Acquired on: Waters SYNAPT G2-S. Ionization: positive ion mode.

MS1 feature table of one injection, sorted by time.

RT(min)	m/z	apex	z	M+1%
10.36	181.111	3.5e2	-	-
10.36	556.774	3.0e2	-	-
10.36	650.844	2.7e2	-	-
10.36	162.113	2.6e2	-	-
10.44	514.875	7.5e2	-	-
10.44	165.103	3.8e2	-	-
10.44	285.203	3.7e2	-	-
10.44	414.216	3.5e2	-	-
10.44	301.140	3.3e2	-	-
10.44	308.207	3.3e2	-	-
10.44	156.080	2.6e2	-	-
10.44	150.092	2.2e2	-	-
10.44	406.175	1.9e2	-	-
10.44	474.311	1.9e2	-	-
10.50	338.285	1.7e3	-	-
10.50	164.119	6.2e2	-	-
10.50	107.061	4.3e2	-	-
10.50	190.911	4.3e2	-	-
10.50	285.131	3.6e2	-	-
10.50	283.227	3.1e2	-	-
10.50	504.846	3.0e2	-	-
10.50	126.079	2.9e2	-	-
10.50	593.220	2.5e2	-	-
10.50	438.856	2.4e2	-	-
10.50	261.074	2.2e2	-	-
10.50	412.845	1.5e2	-	-
10.56	176.119	8.4e2	-	-
10.56	109.077	8.1e2	-	-
10.56	430.913	7.4e2	-	-
10.56	524.354	5.2e2	-	-
10.56	218.110	3.6e2	-	-
10.56	420.884	3.4e2	-	-
10.56	206.130	2.6e2	-	-
10.56	205.146	2.4e2	-	-
10.56	640.819	2.2e2	-	-
10.56	505.163	1.9e2	-	-
10.63	393.297	2.8e3	-	-
10.63	409.271	1.5e3	-	-
10.63	498.900	4.6e2	-	-
10.63	650.851	4.1e2	-	-
10.63	250.869	2.7e2	-	-
10.63	277.107	2.4e2	-	-
10.63	140.082	2.1e2	-	-
10.63	426.825	2.1e2	-	-
10.63	609.268	2.0e2	-	-
10.63	171.063	1.8e2	-	-
10.63	206.877	1.8e2	-	-
10.69	178.134	5.1e2	-	-
10.69	368.425	3.7e2	-	-
10.69	313.163	3.1e2	-	-
10.69	221.140	1.7e2	-	-
10.77	553.380	1.3e3	-	-
10.77	637.245	2.6e2	-	-
10.77	141.103	2.5e2	-	-
10.77	277.102	2.5e2	-	-
10.77	353.206	1.9e2	-	-
10.77	111.068	1.3e2	-	-
10.83	301.142	3.8e2	-	-
10.83	240.003	3.6e2	-	-
10.83	209.126	2.5e2	-	-
10.83	258.138	2.2e2	-	-
10.83	116.054	1.5e2	-	-
10.90	123.092	1.5e3	-	-
10.90	230.143	8.0e2	-	-
10.90	734.811	3.8e2	-	-
10.90	152.082	3.7e2	-	-
10.90	150.978	3.1e2	-	-
10.90	359.203	2.5e2	-	-
10.90	361.237	2.5e2	-	-
10.90	251.048	1.7e2	-	-
10.96	457.272	2.8e3	1	29
10.96	441.298	2.2e3	1	31
10.96	166.109	4.2e2	-	-
10.96	165.139	3.9e2	-	-
10.96	153.114	3.9e2	-	-
10.96	352.102	3.4e2	-	-
10.96	304.299	3.0e2	-	-
10.96	400.220	2.5e2	-	-
10.96	834.741	2.5e2	-	-
10.96	164.127	2.2e2	-	-
11.02	582.401	9.5e2	-	-
11.02	376.218	3.9e2	-	-
11.02	337.236	3.9e2	-	-
11.02	167.081	3.8e2	-	-
11.02	355.287	3.5e2	-	-
11.02	630.784	2.7e2	-	-
11.02	377.180	1.8e2	-	-
11.02	231.136	1.7e2	-	-
11.10	176.120	4.2e2	-	-
11.10	150.129	3.9e2	-	-
11.10	172.110	3.5e2	-	-
11.10	259.116	3.0e2	-	-
11.10	189.053	2.7e2	-	-
11.10	232.169	2.5e2	-	-
11.10	379.904	1.5e2	-	-
11.15	382.317	5.8e2	-	-
11.15	201.112	4.6e2	-	-
11.15	157.084	3.0e2	-	-
11.15	740.756	3.0e2	-	-
11.15	509.200	2.8e2	-	-
11.15	173.108	2.8e2	-	-
11.15	187.144	2.5e2	-	-
11.15	391.156	1.7e2	-	-
11.23	179.064	1.2e3	-	-
11.23	151.123	4.5e2	-	-
11.23	179.130	2.6e2	-	-
11.23	565.238	2.3e2	-	-
11.23	327.383	2.3e2	-	-
11.23	553.225	2.2e2	-	-
11.23	407.132	1.6e2	-	-
11.29	166.134	2.7e2	-	-
11.29	181.110	2.1e2	-	-
11.29	480.836	1.4e2	-	-
11.37	175.133	4.9e2	-	-
11.37	421.144	4.7e2	-	-
11.37	204.124	3.3e2	-	-
11.37	179.156	2.4e2	-	-
11.37	191.118	2.2e2	-	-
11.42	818.767	3.9e2	-	-
11.42	343.172	3.1e2	-	-
11.42	274.095	2.8e2	-	-
11.42	617.244	1.9e2	-	-
11.48	174.128	1.2e3	-	-
11.48	233.079	6.9e2	-	-
11.48	103.076	3.8e2	-	-
11.48	155.154	3.2e2	-	-
11.48	182.191	2.8e2	-	-
11.48	261.075	2.7e2	-	-
11.48	159.094	1.9e2	-	-
11.56	530.848	6.4e2	-	-
11.56	318.123	4.0e2	-	-
11.56	380.900	2.7e2	-	-
11.56	400.216	2.6e2	-	-
11.56	292.072	2.5e2	-	-
11.56	577.243	2.4e2	-	-
11.56	174.090	2.3e2	-	-
11.56	217.145	2.3e2	-	-
11.56	160.098	2.0e2	-	-
11.56	172.103	1.9e2	-	-
11.62	546.818	6.2e2	-	-
11.62	485.302	5.9e2	-	-
11.62	190.109	3.0e2	-	-
11.62	120.081	2.7e2	-	-
11.62	548.820	2.3e2	-	-
11.62	171.063	1.6e2	-	-
11.62	282.041	1.5e2	-	-
11.70	333.095	1.3e3	-	-
11.70	179.118	3.6e2	-	-
11.70	192.139	3.1e2	-	-
11.70	205.145	2.5e2	-	-
11.70	361.246	2.1e2	-	-
11.70	231.146	2.0e2	-	-
11.70	301.138	2.0e2	-	-
11.70	132.081	1.6e2	-	-
11.70	133.086	1.4e2	-	-
11.75	357.147	6.3e2	-	-
11.75	498.900	2.1e2	-	-
11.75	177.101	1.7e2	-	-
11.83	152.119	7.0e2	-	-
11.83	289.068	6.6e2	-	-
11.83	231.121	6.0e2	-	-
11.83	355.152	3.8e2	-	-
11.83	389.094	3.5e2	-	-
11.83	371.125	3.2e2	-	-
11.83	289.156	2.7e2	-	-
11.83	681.274	2.4e2	-	-
11.83	724.785	2.4e2	-	-
11.83	337.238	2.0e2	-	-
11.83	205.108	2.0e2	-	-
11.83	162.129	1.9e2	-	-
11.89	261.131	8.2e2	-	-
11.89	779.148	6.6e2	1	58
11.89	373.120	6.2e2	-	-
11.89	758.223	5.5e2	-	-
11.89	355.285	5.2e2	-	-
11.89	366.240	4.3e2	-	-
11.89	185.117	4.2e2	-	-
11.89	274.098	3.0e2	-	-
11.89	566.887	2.7e2	-	-
11.89	666.814	2.7e2	-	-
11.89	350.268	2.5e2	-	-
11.89	786.826	1.8e2	-	-
11.94	614.808	5.8e2	-	-
11.94	505.168	3.7e2	-	-
11.94	249.051	3.2e2	-	-
11.94	533.221	2.9e2	-	-
11.94	698.775	2.9e2	-	-
11.94	414.269	2.9e2	-	-
11.94	164.144	2.8e2	-	-
11.94	202.134	2.7e2	-	-
11.94	121.040	2.4e2	-	-
11.94	682.806	2.2e2	-	-
11.94	414.214	2.0e2	-	-
11.94	199.096	1.8e2	-	-
12.02	236.168	7.4e2	-	-
12.02	557.096	6.5e2	1	27
12.02	150.092	2.6e2	-	-
12.02	166.135	2.4e2	-	-
12.02	417.114	2.3e2	-	-
12.02	290.848	2.2e2	-	-
